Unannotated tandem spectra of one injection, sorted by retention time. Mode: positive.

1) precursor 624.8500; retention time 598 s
#Ion m/z  RA
158.9652  0.271
200.9547  0.089
216.9209  0.308
226.9540  0.409
301.1416  0.137
478.0041  0.107
540.0060  0.128
621.9209  0.076
622.0316  1.000
623.0389  0.159

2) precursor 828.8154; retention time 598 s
#Ion m/z  RA
158.9658  0.135
184.0782  0.081
200.9510  0.101
216.9274  0.382
218.9224  0.083
226.9527  1.000
352.8912  0.196
354.8918  0.096
362.9196  0.127
420.8837  0.157

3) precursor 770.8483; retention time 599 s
#Ion m/z  RA
158.9673  0.230
200.9494  0.049
216.9199  0.038
226.9028  0.036
226.9510  1.000
294.9392  0.078
362.9220  0.184
363.9266  0.039
430.9054  0.082
516.4603  0.024

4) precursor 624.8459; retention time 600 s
#Ion m/z  RA
158.9642  0.222
200.9497  0.072
216.9259  0.220
218.9199  0.103
226.9529  0.487
455.9896  0.076
477.9914  0.094
539.9950  0.186
622.0229  1.000
623.0285  0.165

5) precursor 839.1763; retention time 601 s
#Ion m/z  RA
158.9651  0.169
200.9563  0.038
226.9519  1.000
227.9524  0.042
270.9526  0.035
294.9344  0.141
362.9247  0.323
430.8683  0.052
430.9146  0.214
839.1713  0.938

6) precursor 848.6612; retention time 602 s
#Ion m/z  RA
158.9624  0.136
200.9559  0.286
216.9227  0.092
226.9512  0.533
336.9219  0.069
352.8796  0.064
404.9178  0.070
845.1897  0.079
846.1617  0.061
848.6579  1.000

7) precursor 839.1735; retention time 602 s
#Ion m/z  RA
158.9633  0.059
200.9538  0.017
226.9507  0.380
227.9472  0.016
294.9363  0.041
357.0552  0.015
362.9264  0.127
430.9104  0.072
498.8991  0.018
839.1763  1.000

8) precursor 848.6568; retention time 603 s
#Ion m/z  RA
158.9668  0.091
184.0740  0.074
200.9551  0.113
226.9189  0.077
226.9522  0.394
362.9370  0.074
404.9091  0.076
845.1744  0.102
846.1661  0.096
848.6649  1.000

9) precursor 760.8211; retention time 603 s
#Ion m/z  RA
158.9653  0.204
184.0692  0.114
200.9537  0.397
216.9180  0.486
218.9178  0.199
226.9523  1.000
352.8955  0.115
354.8981  0.124
362.9223  0.113
420.8690  0.121

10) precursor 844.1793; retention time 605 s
#Ion m/z  RA
158.9624  0.052
184.0508  0.042
200.9536  0.123
216.9231  0.053
226.9511  0.244
336.9283  0.044
840.1777  0.496
841.1741  1.000
842.1722  0.698
844.1694  0.216

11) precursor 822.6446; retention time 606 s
#Ion m/z  RA
158.9556  0.062
158.9702  0.096
226.9141  0.077
226.9534  0.339
264.2685  0.078
412.8697  0.067
420.8770  0.074
685.4319  0.119
686.4611  0.093
822.6506  1.000

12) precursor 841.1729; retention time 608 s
#Ion m/z  RA
158.9651  0.069
200.9520  0.072
226.9534  1.000
227.9557  0.049
294.9351  0.073
336.9358  0.057
362.9241  0.293
430.9102  0.244
839.1778  0.429
841.1765  0.413

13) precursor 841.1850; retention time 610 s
#Ion m/z  RA
158.9656  0.092
200.9575  0.076
216.9183  0.050
226.9531  1.000
294.9413  0.101
336.9391  0.067
362.9237  0.356
430.9072  0.182
839.1841  0.350
841.1857  0.288

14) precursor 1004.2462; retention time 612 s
#Ion m/z  RA
135.0059  0.023
158.9659  0.041
226.9507  0.136
294.9371  0.023
336.9253  0.030
355.0659  0.021
362.9290  0.034
373.0887  0.017
430.9205  0.066
1004.2504  1.000

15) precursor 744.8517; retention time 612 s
#Ion m/z  RA
135.0018  0.122
158.9469  0.058
158.9684  0.065
200.9538  1.000
226.9549  0.234
265.9672  0.067
270.9715  0.314
336.9229  0.319
404.9040  0.078
743.0450  0.063

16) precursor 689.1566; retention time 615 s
#Ion m/z  RA
225.0426  0.067
226.9528  0.063
239.0955  0.065
359.0255  0.082
360.0257  0.067
361.0262  0.112
431.0887  0.058
685.9994  0.055
686.4394  0.069
689.1575  1.000

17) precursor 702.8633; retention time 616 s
#Ion m/z  RA
158.9339  0.024
158.9662  0.253
184.0738  0.141
185.0744  0.031
226.9525  1.000
227.9559  0.064
228.9548  0.033
294.9373  0.070
362.9318  0.101
430.9050  0.044

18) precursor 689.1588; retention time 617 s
#Ion m/z  RA
167.0571  0.050
225.0456  0.048
239.0963  0.071
357.0640  0.050
359.0287  0.070
360.0273  0.062
361.0237  0.096
686.0060  0.057
686.4375  0.048
689.1586  1.000

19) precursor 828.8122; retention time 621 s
#Ion m/z  RA
158.9659  0.219
200.9589  0.188
216.9225  0.406
226.9526  1.000
352.8971  0.381
354.8969  0.118
362.9338  0.118
420.8832  0.134
430.9031  0.151
490.8775  0.122

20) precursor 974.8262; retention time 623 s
#Ion m/z  RA
158.9671  0.168
226.9548  1.000
294.9406  0.215
298.0323  0.064
362.9238  0.543
404.9289  0.083
430.9169  0.528
498.9046  0.155
566.8909  0.108
634.8625  0.109

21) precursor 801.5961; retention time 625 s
#Ion m/z  RA
216.9122  0.120
226.9537  1.000
294.9291  0.190
326.8933  0.109
336.9171  0.142
362.9223  0.368
420.9028  0.120
430.9152  0.242
498.8980  0.116
799.6613  0.117

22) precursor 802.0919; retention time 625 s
#Ion m/z  RA
158.9682  0.109
226.9157  0.117
226.9531  1.000
270.9860  0.071
294.9353  0.082
336.9271  0.080
362.9239  0.271
404.9162  0.092
430.9193  0.114
799.6832  0.209

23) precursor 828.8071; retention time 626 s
#Ion m/z  RA
158.9639  0.315
200.9518  0.264
216.9264  0.480
226.9508  1.000
352.8946  0.194
354.8986  0.137
362.9333  0.137
430.9181  0.149
825.6973  0.211
826.6817  0.175

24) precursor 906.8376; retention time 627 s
#Ion m/z  RA
158.9666  0.213
200.9579  0.053
226.9542  1.000
227.9566  0.055
294.9428  0.145
362.9263  0.374
430.9098  0.263
566.8875  0.057
836.6560  0.124
837.6619  0.055

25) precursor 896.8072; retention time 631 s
#Ion m/z  RA
158.9684  0.234
216.9218  0.261
226.9505  1.000
352.8994  0.186
362.9188  0.143
420.8741  0.198
430.9117  0.184
825.6841  0.371
826.6947  0.331
894.6788  0.153

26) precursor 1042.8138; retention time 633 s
#Ion m/z  RA
158.9605  0.149
216.9254  0.118
226.9538  1.000
294.9414  0.211
362.8834  0.142
362.9239  0.374
430.9037  0.586
498.8981  0.268
566.8890  0.246
836.6607  0.202

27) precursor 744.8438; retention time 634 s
#Ion m/z  RA
135.0108  0.161
200.9548  1.000
220.0621  0.061
226.9550  0.201
243.9328  0.077
270.9816  0.390
336.8710  0.062
336.9216  0.495
404.8943  0.081
678.6180  0.069

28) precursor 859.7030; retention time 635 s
#Ion m/z  RA
135.0110  0.085
146.9881  0.052
200.9512  0.129
226.9535  0.230
270.9788  0.056
313.0424  0.056
328.2422  0.053
430.9092  0.053
608.8736  0.073
859.7006  1.000

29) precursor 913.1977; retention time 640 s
#Ion m/z  RA
158.9630  0.052
200.9327  0.040
200.9519  0.046
223.0585  0.027
226.9530  0.186
301.0555  0.028
357.0621  0.037
642.5906  0.029
911.6853  0.030
913.1954  1.000

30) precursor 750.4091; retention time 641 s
#Ion m/z  RA
135.0001  0.072
226.9538  0.225
243.9457  0.070
270.9791  0.097
616.5575  0.061
709.3780  1.000
710.3817  0.379
711.3860  0.302
712.3713  0.125
750.4052  0.063

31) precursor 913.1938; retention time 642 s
#Ion m/z  RA
158.9592  0.063
200.9570  0.028
223.0708  0.025
226.9550  0.122
299.0660  0.033
355.0673  0.028
356.0630  0.024
358.0668  0.025
851.7161  0.046
913.2009  1.000

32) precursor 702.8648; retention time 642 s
#Ion m/z  RA
158.9326  0.032
158.9644  0.339
159.9698  0.022
184.0753  0.157
226.9517  1.000
294.8884  0.023
294.9404  0.053
362.8888  0.031
362.9186  0.079
430.9050  0.023

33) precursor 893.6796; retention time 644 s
#Ion m/z  RA
216.9231  0.247
226.8942  0.116
226.9532  0.508
420.8792  0.188
430.9169  0.115
549.4892  0.126
571.4708  0.142
825.6934  1.000
826.6936  0.314
827.6926  0.249

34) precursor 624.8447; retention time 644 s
#Ion m/z  RA
158.9660  0.113
216.9207  0.160
226.9509  0.258
301.1407  0.082
340.3726  0.085
393.9791  0.089
477.9878  0.117
540.0123  0.218
622.0284  1.000
623.0404  0.174

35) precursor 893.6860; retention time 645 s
#Ion m/z  RA
135.1212  0.085
216.9189  0.221
226.9574  0.581
352.8972  0.130
420.8642  0.094
420.8956  0.123
549.4747  0.191
825.6948  1.000
826.7100  0.439
827.6869  0.158

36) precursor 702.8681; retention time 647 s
#Ion m/z  RA
124.9908  0.020
158.9192  0.019
158.9647  0.154
159.9694  0.019
184.0767  0.135
226.9530  1.000
227.9564  0.070
230.0515  0.019
294.9451  0.050
362.9255  0.062

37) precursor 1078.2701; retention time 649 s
#Ion m/z  RA
158.9629  0.059
226.9524  0.295
358.0626  0.055
362.9059  0.067
362.9314  0.094
372.0773  0.072
430.8962  0.080
498.8696  0.062
566.9015  0.064
1078.2700  1.000

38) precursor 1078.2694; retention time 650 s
#Ion m/z  RA
216.9162  0.046
226.9528  0.163
270.9782  0.037
336.9274  0.048
355.0617  0.049
362.9094  0.092
430.9037  0.107
566.8787  0.035
610.9171  0.037
1078.2592  1.000

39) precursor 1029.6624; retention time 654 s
#Ion m/z  RA
158.9296  0.068
158.9680  0.504
226.9550  1.000
362.9330  0.101
404.9087  0.052
416.9694  0.048
420.8825  0.068
430.8681  0.055
430.9057  0.088
825.6814  0.097

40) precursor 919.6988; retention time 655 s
#Ion m/z  RA
158.9707  0.092
200.9573  0.108
226.9552  0.299
597.4931  0.134
850.6222  0.107
850.6838  0.228
851.7066  1.000
852.6439  0.155
852.7145  0.438
853.7219  0.216

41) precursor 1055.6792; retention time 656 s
#Ion m/z  RA
158.9653  0.490
226.9514  1.000
227.9537  0.043
228.9516  0.051
294.9552  0.039
362.9382  0.046
430.8947  0.053
515.8695  0.039
850.6555  0.112
851.6850  0.213

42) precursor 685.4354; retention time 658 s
#Ion m/z  RA
158.9652  0.049
213.0144  0.047
216.9203  0.103
226.9471  0.143
239.0781  0.060
355.0827  0.085
415.0119  0.087
490.9660  0.047
618.5681  0.058
685.4373  1.000

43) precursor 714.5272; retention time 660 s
#Ion m/z  RA
173.1620  0.028
226.9518  0.067
324.2788  0.020
442.8578  0.025
573.3871  0.025
573.8921  0.021
574.3951  0.020
644.6114  0.045
646.5377  0.022
714.5220  1.000

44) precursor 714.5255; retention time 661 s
#Ion m/z  RA
158.9669  0.032
173.1524  0.020
226.9487  0.081
258.9132  0.018
270.9829  0.023
312.0398  0.019
352.9254  0.018
528.4651  0.025
645.5580  0.023
714.5269  1.000

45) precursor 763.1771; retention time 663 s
#Ion m/z  RA
158.9648  0.234
200.9535  0.145
216.9194  0.116
218.9207  0.100
226.9508  0.396
239.0928  0.087
270.9792  0.103
294.9392  0.148
300.0548  0.094
763.1795  1.000

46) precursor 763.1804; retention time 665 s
#Ion m/z  RA
167.0547  0.041
225.0434  0.041
226.9543  0.118
239.0937  0.067
299.0607  0.109
300.0599  0.063
301.0624  0.034
359.0343  0.036
360.0355  0.046
763.1819  1.000

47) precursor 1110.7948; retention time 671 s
#Ion m/z  RA
226.9103  0.089
226.9521  1.000
294.9508  0.083
362.9255  0.349
430.9116  0.767
498.8945  0.363
566.8923  0.274
634.8509  0.153
702.8237  0.091
702.8645  0.201

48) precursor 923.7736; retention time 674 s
#Ion m/z  RA
226.9513  0.988
270.9836  0.176
312.0444  0.154
321.2414  0.229
362.9186  0.396
430.9004  0.171
498.9177  0.156
851.6925  0.240
852.6974  0.382
923.7707  1.000

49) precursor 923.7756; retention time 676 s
#Ion m/z  RA
200.9539  0.124
226.9511  0.822
243.9474  0.240
347.2464  0.122
362.9256  0.246
641.5073  0.211
642.5191  0.136
851.7208  0.165
852.7247  0.332
923.7803  1.000

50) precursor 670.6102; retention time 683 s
#Ion m/z  RA
158.9630  0.140
200.9550  0.122
202.9578  0.069
226.9531  0.284
227.9590  0.057
245.0398  0.061
265.9698  0.067
294.9410  0.056
299.1783  0.056
670.6027  1.000

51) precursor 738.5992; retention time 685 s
#Ion m/z  RA
158.9678  0.120
226.9538  0.237
228.9588  0.051
265.9686  0.051
362.9309  0.059
670.4565  0.054
670.6073  1.000
671.6113  0.380
672.6132  0.106
674.5818  0.049

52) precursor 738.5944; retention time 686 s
#Ion m/z  RA
158.9623  0.047
200.9493  0.068
226.9513  0.169
362.9260  0.056
670.4401  0.050
670.6049  1.000
671.6110  0.375
672.5829  0.072
672.6207  0.097
674.5935  0.060

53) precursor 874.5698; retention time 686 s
#Ion m/z  RA
158.9650  0.616
226.9504  1.000
227.9465  0.066
321.2464  0.069
362.9292  0.098
430.9092  0.050
670.6060  0.143
671.6030  0.063
871.7352  0.187
872.7398  0.099

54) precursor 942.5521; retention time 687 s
#Ion m/z  RA
158.9663  0.241
226.9508  1.000
227.9553  0.060
294.9374  0.055
362.9221  0.052
566.8986  0.045
670.5642  0.059
670.6058  0.122
671.5903  0.066
671.6237  0.077

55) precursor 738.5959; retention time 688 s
#Ion m/z  RA
158.9565  0.026
226.9530  0.094
227.9590  0.019
362.9274  0.046
670.4593  0.058
670.6091  1.000
671.6151  0.519
672.5453  0.043
672.6147  0.110
674.6018  0.039

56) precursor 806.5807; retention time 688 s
#Ion m/z  RA
158.9675  0.103
226.9476  0.167
362.9285  0.063
670.4327  0.029
670.6036  1.000
671.5012  0.035
671.6121  0.586
672.6229  0.093
674.6039  0.069
804.7572  0.027

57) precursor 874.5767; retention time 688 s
#Ion m/z  RA
158.9664  0.873
226.9519  1.000
270.9797  0.086
362.9222  0.076
670.6091  0.227
671.6186  0.160
871.6747  0.078
871.7298  0.182
872.7191  0.118
872.7557  0.148

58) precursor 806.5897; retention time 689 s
#Ion m/z  RA
158.9628  0.044
226.9540  0.132
328.9362  0.027
670.4404  0.043
670.6127  1.000
671.4954  0.035
671.6122  0.468
672.4675  0.029
672.6152  0.153
674.6125  0.058

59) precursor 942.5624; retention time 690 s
#Ion m/z  RA
158.9660  0.192
226.9534  1.000
227.9556  0.038
228.9589  0.022
294.9403  0.069
430.9212  0.021
670.6078  0.148
671.5585  0.030
671.6220  0.064
877.7311  0.030

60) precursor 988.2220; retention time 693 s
#Ion m/z  RA
226.9525  0.287
270.9818  0.113
355.0675  0.121
362.9268  0.109
430.8948  0.097
851.6563  0.092
851.7213  0.146
923.7664  0.096
924.7480  0.092
988.2124  1.000

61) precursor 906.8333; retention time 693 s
#Ion m/z  RA
158.9646  0.088
226.9519  1.000
227.9546  0.036
294.9386  0.212
362.9265  0.437
363.9344  0.043
430.9157  0.408
498.9106  0.092
634.8842  0.035
670.6082  0.044

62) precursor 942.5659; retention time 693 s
#Ion m/z  RA
158.9671  0.392
200.9593  0.036
226.9530  1.000
227.9597  0.036
294.9396  0.150
362.9387  0.042
430.9280  0.044
670.6129  0.172
671.5482  0.054
871.7357  0.038

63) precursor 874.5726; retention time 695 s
#Ion m/z  RA
158.9371  0.122
158.9661  0.973
226.9501  1.000
362.8635  0.064
362.9078  0.095
670.6134  0.204
671.6105  0.078
871.6343  0.086
871.7152  0.120
872.7500  0.218

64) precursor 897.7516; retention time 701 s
#Ion m/z  RA
158.9705  0.116
200.9563  0.107
226.9535  0.633
321.2090  0.092
321.2384  0.253
362.9264  0.089
420.8799  0.109
615.4862  0.125
641.5093  0.084
897.7507  1.000

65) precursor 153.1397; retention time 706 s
#Ion m/z  RA
96.0852  0.066
98.0878  0.049
111.0887  0.044
112.0984  0.084
125.1076  0.103
137.1102  0.079
153.1416  1.000

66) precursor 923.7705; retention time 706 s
#Ion m/z  RA
226.9541  0.807
243.9411  0.142
319.2237  0.284
320.2221  0.139
321.2387  0.210
362.9305  0.137
379.9059  0.154
447.9041  0.176
641.4969  0.118
923.7622  1.000

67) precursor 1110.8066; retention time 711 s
#Ion m/z  RA
226.9542  0.819
270.9776  0.126
362.9283  0.537
430.9156  1.000
498.9000  0.375
566.8653  0.252
634.8328  0.154
634.8740  0.156
702.8785  0.285
770.8325  0.169

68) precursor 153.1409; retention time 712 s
#Ion m/z  RA
96.0601  0.050
96.0892  0.056
98.0861  0.104
111.0913  0.055
153.1418  1.000

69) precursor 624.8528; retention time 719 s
#Ion m/z  RA
158.9645  0.090
200.9505  0.153
216.9165  0.064
218.9245  0.063
226.9556  0.163
540.0089  0.215
558.0135  0.093
622.0303  1.000
622.9583  0.062
623.0247  0.139

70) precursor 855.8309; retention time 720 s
#Ion m/z  RA
135.0042  0.069
158.9646  0.253
226.9524  1.000
243.9336  0.162
294.9400  0.174
312.0376  0.081
362.9328  0.151
430.9077  0.101
447.9072  0.083
851.7110  0.089

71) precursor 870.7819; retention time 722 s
#Ion m/z  RA
158.9570  0.101
200.9582  0.083
226.9520  1.000
227.9598  0.068
270.9803  0.100
294.9404  0.092
336.9276  0.062
362.9272  0.176
430.9079  0.104
460.9851  0.108

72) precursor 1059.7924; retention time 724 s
#Ion m/z  RA
158.9603  0.143
226.9516  1.000
243.9400  0.070
270.9860  0.071
336.9287  0.114
362.9261  0.144
379.9149  0.132
430.9054  0.148
447.9090  0.093
515.8734  0.122

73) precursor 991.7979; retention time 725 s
#Ion m/z  RA
158.9702  0.086
216.9200  0.080
226.9513  1.000
243.9367  0.119
270.9781  0.140
362.9167  0.235
379.9164  0.132
380.9593  0.075
430.9107  0.172
447.8752  0.159

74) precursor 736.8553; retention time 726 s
#Ion m/z  RA
158.9644  0.147
226.9525  1.000
227.9529  0.100
243.9415  0.094
270.9760  0.143
294.9396  0.080
336.9297  0.083
362.9219  0.276
430.9179  0.186
672.6250  0.081

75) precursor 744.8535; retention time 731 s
#Ion m/z  RA
158.9671  0.122
184.0750  0.136
200.9527  1.000
216.9288  0.050
226.9526  0.214
268.9233  0.043
270.9793  0.051
336.9221  0.275
404.9053  0.074
725.5472  0.038

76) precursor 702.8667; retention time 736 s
#Ion m/z  RA
158.9679  0.220
184.0749  0.373
185.0780  0.026
200.9513  0.010
226.9535  1.000
227.9569  0.036
228.9578  0.012
294.9364  0.036
362.9261  0.092
430.9156  0.056

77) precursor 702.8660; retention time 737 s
#Ion m/z  RA
125.0021  0.018
146.9850  0.016
158.9665  0.221
184.0749  0.672
185.0797  0.048
226.9531  1.000
227.9538  0.033
294.9391  0.041
362.9276  0.109
430.9136  0.037

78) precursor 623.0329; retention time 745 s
#Ion m/z  RA
289.9467  0.126
393.9728  0.298
413.9737  0.151
415.9708  0.162
455.9907  0.201
475.9951  0.241
477.9896  0.438
540.0052  1.000
558.0109  0.292
623.0279  0.847

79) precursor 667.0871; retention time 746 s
#Ion m/z  RA
274.9139  0.044
303.0393  0.044
334.8857  0.049
359.0146  0.044
504.7631  0.053
539.9959  0.098
621.9051  0.080
622.0298  1.000
623.0062  0.126
623.0373  0.145

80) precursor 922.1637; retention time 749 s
#Ion m/z  RA
226.7734  0.016
301.1413  1.000
302.1421  0.132
303.1292  0.027
319.1466  0.027
328.8968  0.016
342.1473  0.033
643.9470  0.045
643.9848  0.032
677.5215  0.016

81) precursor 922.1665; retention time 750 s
#Ion m/z  RA
175.0395  0.016
301.1397  1.000
302.0622  0.017
302.1017  0.020
302.1443  0.260
303.1491  0.023
319.1465  0.019
342.1677  0.020
643.9541  0.022
644.0056  0.032

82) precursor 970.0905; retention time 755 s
#Ion m/z  RA
210.9724  0.059
348.9891  0.075
349.0584  1.000
349.9844  0.056
350.0641  0.178
367.0786  0.113
644.0089  0.512
645.0130  0.150
654.4723  0.060
695.0793  0.065

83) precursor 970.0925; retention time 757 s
#Ion m/z  RA
348.9984  0.106
349.0594  1.000
350.0623  0.103
367.0722  0.071
622.0372  0.046
644.0106  0.275
696.6613  0.047

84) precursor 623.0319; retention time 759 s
#Ion m/z  RA
331.9540  0.132
393.9721  0.244
413.9772  0.130
415.9720  0.171
455.9860  0.230
475.9942  0.212
477.9898  0.386
540.0036  1.000
558.0179  0.336
623.0318  0.891

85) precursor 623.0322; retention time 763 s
#Ion m/z  RA
331.9531  0.134
393.9681  0.245
413.9791  0.116
415.9709  0.150
455.9873  0.149
475.9951  0.236
477.9884  0.371
540.0065  1.000
558.0148  0.296
623.0319  0.790

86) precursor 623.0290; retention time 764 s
#Ion m/z  RA
331.9528  0.158
393.9727  0.270
413.9728  0.183
415.9726  0.180
455.9872  0.211
475.9923  0.237
477.9896  0.368
540.0069  1.000
558.0172  0.339
623.0290  0.883

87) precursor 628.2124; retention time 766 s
#Ion m/z  RA
135.0076  0.052
149.0141  0.057
301.1076  0.185
301.1397  1.000
302.1466  0.236
303.1508  0.091
349.0555  0.178
386.9235  0.066
492.8305  0.054

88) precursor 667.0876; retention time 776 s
#Ion m/z  RA
185.0539  0.071
359.0261  0.106
434.0167  0.057
477.9707  0.062
478.8445  0.059
540.0142  0.139
622.0291  1.000
622.9473  0.064
623.0283  0.245
624.0374  0.060

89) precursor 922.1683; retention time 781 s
#Ion m/z  RA
301.1396  1.000
302.1395  0.128
303.1368  0.042
342.1638  0.018
631.7313  0.014
644.0161  0.044
789.9849  0.016

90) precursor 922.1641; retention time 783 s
#Ion m/z  RA
300.8769  0.016
301.0420  0.038
301.1392  1.000
302.1391  0.221
303.1471  0.022
644.0217  0.069
677.9379  0.015

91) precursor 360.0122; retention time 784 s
#Ion m/z  RA
149.0321  0.076
265.0640  0.052
301.1361  1.000
302.1305  0.241
302.1512  0.172
327.0790  0.071

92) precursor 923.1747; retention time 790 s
#Ion m/z  RA
135.0040  0.017
301.1401  1.000
302.1422  0.186
303.1397  0.036
342.1663  0.015
474.9821  0.015
622.0204  0.015
643.9992  0.036
657.9539  0.020

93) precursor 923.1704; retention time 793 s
#Ion m/z  RA
301.0089  0.014
301.0428  0.019
301.1396  1.000
302.1389  0.152
303.1453  0.021
319.1594  0.015
644.0167  0.036

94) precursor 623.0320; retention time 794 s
#Ion m/z  RA
393.9722  0.259
413.9738  0.139
415.9720  0.122
455.9838  0.201
475.9946  0.229
477.9872  0.414
540.0073  1.000
541.0052  0.129
558.0159  0.363
623.0315  0.838

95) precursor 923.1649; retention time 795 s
#Ion m/z  RA
301.0449  0.015
301.1407  1.000
302.0838  0.024
302.1426  0.188
447.8668  0.018
644.0255  0.059
789.9518  0.017

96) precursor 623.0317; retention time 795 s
#Ion m/z  RA
331.9522  0.102
393.9685  0.229
413.9745  0.136
415.9710  0.168
455.9881  0.196
475.9901  0.202
477.9897  0.331
540.0049  1.000
558.0150  0.302
623.0317  0.828

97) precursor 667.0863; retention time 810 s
#Ion m/z  RA
239.0970  0.048
295.0591  0.047
359.0343  0.157
360.0285  0.049
362.9677  0.049
415.9868  0.056
540.0103  0.108
621.8691  0.048
622.0284  1.000
623.0433  0.134

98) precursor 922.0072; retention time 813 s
#Ion m/z  RA
215.0837  0.016
301.0554  0.027
301.1411  1.000
302.1438  0.154
303.1451  0.024
620.8845  0.015
644.0301  0.078
644.9972  0.015
921.9981  0.333

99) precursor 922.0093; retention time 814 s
#Ion m/z  RA
192.0186  0.018
301.0681  0.074
301.1411  1.000
302.1402  0.146
303.0901  0.018
342.1517  0.023
474.8349  0.016
643.9615  0.061
644.0102  0.081
922.0126  0.430

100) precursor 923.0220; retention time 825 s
#Ion m/z  RA
135.0100  0.019
301.1413  1.000
302.1388  0.174
303.1408  0.017
319.1504  0.020
644.0090  0.065
645.0143  0.020
645.0551  0.015

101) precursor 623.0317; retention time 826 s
#Ion m/z  RA
331.9536  0.131
393.9709  0.271
413.9769  0.150
415.9709  0.144
455.9886  0.205
475.9954  0.240
477.9900  0.391
540.0060  1.000
558.0150  0.315
623.0314  0.938

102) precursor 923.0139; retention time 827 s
#Ion m/z  RA
300.9946  0.020
301.0688  0.037
301.1418  1.000
302.1443  0.266
342.1523  0.031
343.1597  0.030
644.0080  0.056
923.0211  0.127

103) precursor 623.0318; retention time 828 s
#Ion m/z  RA
331.9514  0.151
393.9665  0.241
413.9745  0.171
415.9713  0.136
455.9877  0.264
475.9944  0.268
477.9921  0.430
540.0063  0.992
558.0151  0.347
623.0326  1.000

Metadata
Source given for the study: animalia
Acquired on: maXis
Preparation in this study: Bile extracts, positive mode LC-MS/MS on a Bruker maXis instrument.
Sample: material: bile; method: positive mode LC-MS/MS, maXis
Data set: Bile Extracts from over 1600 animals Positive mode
